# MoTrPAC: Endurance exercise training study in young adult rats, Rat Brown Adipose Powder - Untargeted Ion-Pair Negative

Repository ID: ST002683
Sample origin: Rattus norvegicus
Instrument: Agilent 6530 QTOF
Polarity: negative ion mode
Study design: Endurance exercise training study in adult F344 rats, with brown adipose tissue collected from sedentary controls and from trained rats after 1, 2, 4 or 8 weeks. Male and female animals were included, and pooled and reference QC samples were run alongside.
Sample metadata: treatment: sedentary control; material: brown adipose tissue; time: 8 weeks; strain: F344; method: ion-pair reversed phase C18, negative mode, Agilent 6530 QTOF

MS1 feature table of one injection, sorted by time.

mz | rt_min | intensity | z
785.048 | 13.50 | 4.9e3 | -
735.043 | 13.50 | 4.9e3 | -
613.029 | 13.50 | 4.9e3 | -
643.032 | 13.50 | 4.8e3 | -
671.035 | 13.50 | 4.8e3 | -
617.030 | 13.50 | 4.7e3 | -
797.048 | 13.50 | 4.5e3 | -
809.050 | 13.50 | 4.4e3 | -
801.050 | 13.50 | 4.3e3 | -
621.034 | 13.50 | 4.2e3 | -
795.043 | 13.50 | 4.0e3 | -
628.036 | 13.50 | 3.4e3 | -
758.046 | 13.50 | 3.4e3 | -
857.058 | 13.50 | 3.3e3 | -
869.060 | 13.50 | 3.1e3 | -
511.012 | 13.50 | 3.1e3 | -
608.034 | 13.50 | 2.6e3 | -
838.056 | 13.50 | 2.4e3 | -
479.014 | 13.50 | 2.4e3 | -
568.014 | 13.50 | 2.3e3 | -
548.023 | 13.50 | 2.1e3 | -
590.035 | 13.50 | 2.0e3 | -
709.035 | 13.52 | 6.6e3 | -
713.030 | 13.52 | 5.9e3 | 1
679.034 | 13.52 | 5.4e3 | -
655.028 | 13.52 | 5.4e3 | -
749.044 | 13.52 | 5.1e3 | 1
629.031 | 13.52 | 5.0e3 | -
767.045 | 13.52 | 4.6e3 | -
783.053 | 13.52 | 4.3e3 | 1
617.018 | 13.52 | 4.2e3 | 1
519.013 | 13.52 | 4.0e3 | -
829.053 | 13.52 | 3.9e3 | -
607.023 | 13.52 | 3.8e3 | -
551.013 | 13.52 | 3.8e3 | -
839.054 | 13.52 | 3.7e3 | -
491.004 | 13.52 | 3.5e3 | -
849.054 | 13.52 | 3.3e3 | 1
642.042 | 13.52 | 3.2e3 | -
600.025 | 13.52 | 3.0e3 | -
